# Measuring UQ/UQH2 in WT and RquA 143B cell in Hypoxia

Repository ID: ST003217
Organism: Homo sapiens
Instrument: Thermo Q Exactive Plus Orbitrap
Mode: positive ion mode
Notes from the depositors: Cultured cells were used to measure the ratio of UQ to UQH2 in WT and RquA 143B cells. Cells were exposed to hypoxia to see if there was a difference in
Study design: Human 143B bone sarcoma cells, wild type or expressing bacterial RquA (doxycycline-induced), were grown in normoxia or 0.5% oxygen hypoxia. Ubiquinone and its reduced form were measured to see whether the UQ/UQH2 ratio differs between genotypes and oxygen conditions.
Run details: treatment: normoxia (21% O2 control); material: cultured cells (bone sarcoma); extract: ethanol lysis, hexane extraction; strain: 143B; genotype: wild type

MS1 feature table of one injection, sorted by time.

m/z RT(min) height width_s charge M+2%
908.538 5.72 1.2e5 3 1 35
617.627 5.72 5.6e4 6 - -
624.600 5.72 4.8e4 3 - -
779.150 5.73 4.7e4 4 - -
813.611 5.73 9.0e4 11 - -
704.580 5.73 7.7e4 40 - -
710.558 5.73 5.1e4 4 - -
709.551 5.74 9.4e4 5 - -
895.705 5.75 4.3e4 2 - -
764.220 5.75 5.1e4 5 - -
624.589 5.75 5.0e4 3 - -
813.634 5.75 6.7e4 2 - -
840.547 5.76 5.9e4 1 - -
873.757 5.76 5.2e4 10 - -
835.607 5.76 4.6e4 2 - -
896.736 5.76 6.0e4 6 - -
705.594 5.77 4.6e4 44 - -
840.563 5.79 9.7e4 4 1 -
638.635 5.79 7.0e4 9 - -
624.600 5.79 5.1e4 2 - -
730.570 5.79 4.6e4 16 - -
835.591 5.80 4.8e4 8 - -
617.640 5.80 4.5e4 1 - -
842.593 5.80 4.8e4 6 - -
840.545 5.83 5.2e4 3 1 -
610.519 5.84 5.6e4 3 - -
741.553 5.85 4.4e4 37 - -
883.729 5.87 5.2e4 5 - -
887.679 5.89 1.8e5 5 1 -
813.605 5.89 6.2e4 1 - -
866.698 5.89 5.4e4 5 1 -
788.895 5.90 5.8e4 3 - -
617.627 5.91 4.8e4 5 - -
779.563 5.92 4.6e4 3 - -
835.607 5.92 4.5e4 1 - -
690.537 5.93 4.6e4 54 - -
617.627 5.93 4.3e4 1 - -
799.530 5.93 6.6e4 27 - -
835.593 5.93 4.3e4 3 - -
948.800 5.94 5.3e4 5 1 -
658.645 5.95 4.5e4 9 - -
943.716 5.95 7.6e4 5 - -
922.784 5.96 1.1e5 5 1 -
927.743 5.96 7.6e4 5 - -
813.610 5.96 6.9e4 8 - -
788.883 5.96 6.9e4 5 - -
944.715 5.96 6.2e4 4 1 -
624.597 5.96 5.4e4 6 - -
896.730 5.96 4.7e4 5 - -
819.594 5.96 4.5e4 1 - -
928.740 5.97 5.1e4 5 - -
722.501 5.98 1.6e5 62 - -
798.525 5.98 1.3e5 48 - -
818.588 5.98 8.8e4 75 - -
627.622 5.98 7.5e4 25 - -
800.564 5.98 5.4e4 17 - -
716.556 5.98 4.8e4 28 1 -
617.628 5.98 4.7e4 19 - -
779.573 5.98 4.6e4 24 - -
866.535 5.98 4.4e4 41 - -
788.895 5.98 6.1e4 4 - -
896.738 5.98 6.0e4 5 - -
686.556 5.98 5.3e4 6 - -
840.528 5.98 5.0e4 32 1 -
789.885 5.98 4.5e4 3 - -
729.528 5.98 4.5e4 68 - -
685.553 5.99 9.3e4 6 - -
788.879 5.99 5.5e4 2 - -
804.587 6.00 5.1e4 26 - -
664.695 6.01 9.0e4 6 - -
665.701 6.02 4.3e4 6 - -
898.767 6.04 6.5e4 12 - -
846.764 6.04 6.4e4 7 - -
874.787 6.04 5.6e4 11 - -
873.776 6.04 5.0e4 11 - -
789.894 6.04 4.4e4 2 - -
851.708 6.05 6.9e4 6 - -
864.689 6.05 5.4e4 9 - -
821.763 6.06 4.8e4 6 - -
867.687 6.08 6.6e4 9 - -
790.618 6.08 1.1e5 7 - -
825.694 6.08 9.4e4 6 1 19
841.669 6.08 8.5e4 6 - -
820.743 6.08 8.2e4 5 - -
872.766 6.08 7.2e4 12 - -
893.703 6.09 7.3e4 22 1 -
725.554 6.09 5.1e4 40 - -
616.639 6.10 1.4e5 2 - -
627.616 6.10 6.0e4 1 - -
877.718 6.10 5.7e4 10 - -
827.570 6.10 4.6e4 31 - -
788.886 6.10 6.6e4 14 - -
606.553 6.10 5.0e4 29 - -
835.605 6.10 4.4e4 3 - -
794.724 6.10 6.8e4 5 - -
816.665 6.10 5.1e4 2 - -
799.680 6.11 8.7e4 5 - -
616.624 6.12 1.1e5 1 - -
624.590 6.12 4.6e4 3 - -
790.643 6.14 1.2e5 2 - -
776.572 6.14 5.1e4 31 - -
813.612 6.14 5.4e4 2 - -
616.625 6.15 1.1e5 2 - -
790.643 6.17 1.1e5 3 - -
616.625 6.18 1.2e5 3 - -
925.804 6.19 4.6e4 7 - -
790.621 6.20 1.0e5 30 - -
800.543 6.21 4.3e4 2 - -
687.567 6.22 7.8e4 6 - -
924.800 6.22 6.4e4 9 - -
945.728 6.22 5.7e4 10 - -
929.757 6.23 5.4e4 8 - -
624.592 6.23 5.4e4 3 - -
825.553 6.23 4.8e4 22 - -
835.597 6.24 4.3e4 6 - -
626.614 6.27 1.4e5 4 - -
898.774 6.27 6.8e4 10 - -
903.741 6.27 5.9e4 18 - -
616.639 6.27 1.4e5 5 - -
919.715 6.27 7.5e4 7 1 -
640.632 6.27 6.7e4 23 - -
636.587 6.27 5.2e4 22 - -
800.541 6.27 5.2e4 5 - -
704.580 6.28 4.8e4 24 - -
749.605 6.28 4.6e4 7 - -
627.621 6.34 6.9e4 15 - -
800.540 6.34 4.6e4 2 - -
626.613 6.36 1.4e5 4 - -
624.598 6.36 5.8e4 8 - -
813.671 6.36 4.8e4 6 - -
788.887 6.38 6.6e4 6 - -
800.564 6.39 5.4e4 5 - -
749.607 6.39 4.5e4 22 - -
668.619 6.40 7.4e4 35 - -
624.593 6.43 4.7e4 1 - -
626.612 6.49 1.4e5 15 - -
640.648 6.49 6.9e4 1 - -
788.889 6.49 6.7e4 61 1 -
874.787 6.49 1.7e5 8 1 29
921.730 6.49 1.0e5 11 1 -
905.755 6.49 9.0e4 12 - -
618.625 6.49 7.0e4 42 - -
900.803 6.49 6.6e4 12 - -
640.632 6.50 6.3e4 3 - -
906.758 6.52 5.1e4 14 - -
848.773 6.52 1.9e5 7 1 20
871.706 6.52 7.7e4 9 1 -
881.760 6.52 5.9e4 9 - -
870.703 6.55 1.4e5 7 - -
843.688 6.57 1.8e5 6 1 32
828.712 6.57 1.4e5 7 1 6
923.741 6.57 4.6e4 11 - -
822.757 6.57 1.3e5 6 1 -
823.762 6.58 6.1e4 2 1 -
616.625 6.60 1.1e5 2 1 -
836.239 6.61 1.6e5 8 1 19
931.768 6.61 4.6e4 17 - -
825.553 6.64 4.5e4 32 - -
797.606 6.64 8.9e4 1 - -
602.605 6.64 7.7e4 15 1 -
639.616 6.64 7.4e4 37 - -
893.704 6.64 7.2e4 6 1 -
817.676 6.64 6.4e4 3 - -
627.618 6.64 5.9e4 9 - -
822.622 6.64 5.1e4 8 - -
863.677 6.64 4.9e4 9 1 39
840.519 6.64 4.7e4 31 - -
801.710 6.64 4.6e4 5 - -
800.540 6.64 4.6e4 1 - -
919.707 6.64 4.3e4 1 - -
626.608 6.65 1.3e5 10 - -
640.644 6.65 8.2e4 29 1 -
624.598 6.65 5.9e4 7 1 -
818.579 6.65 5.3e4 7 - -
822.763 6.65 5.1e4 2 - -
624.601 6.70 5.1e4 4 - -
666.638 6.71 9.3e4 33 1 -
664.617 6.71 5.1e4 33 - -
602.604 6.71 6.8e4 14 - -
947.742 6.71 4.4e4 21 1 -
652.633 6.71 4.4e4 10 - -
638.611 6.72 1.6e5 36 - -
879.605 6.73 4.4e4 7 - -
616.624 6.73 1.1e5 2 - -
893.728 6.74 4.9e4 8 - -
696.651 6.75 4.3e4 35 1 24
883.712 6.79 6.2e4 7 - -
616.638 6.80 1.3e5 7 - -
627.619 6.80 6.4e4 24 - -
867.736 6.80 5.7e4 7 1 -
626.605 6.85 1.0e5 4 - -
893.704 6.86 4.6e4 1 - -
616.624 6.89 1.1e5 5 - -
893.705 6.90 4.6e4 5 - -
709.516 6.93 4.5e4 210 1 -
895.722 6.94 5.5e4 2 - -
618.629 6.98 6.1e4 1 - -
902.821 6.99 1.9e5 7 - -
925.746 6.99 1.1e5 7 - -
603.526 6.99 9.5e4 25 - -
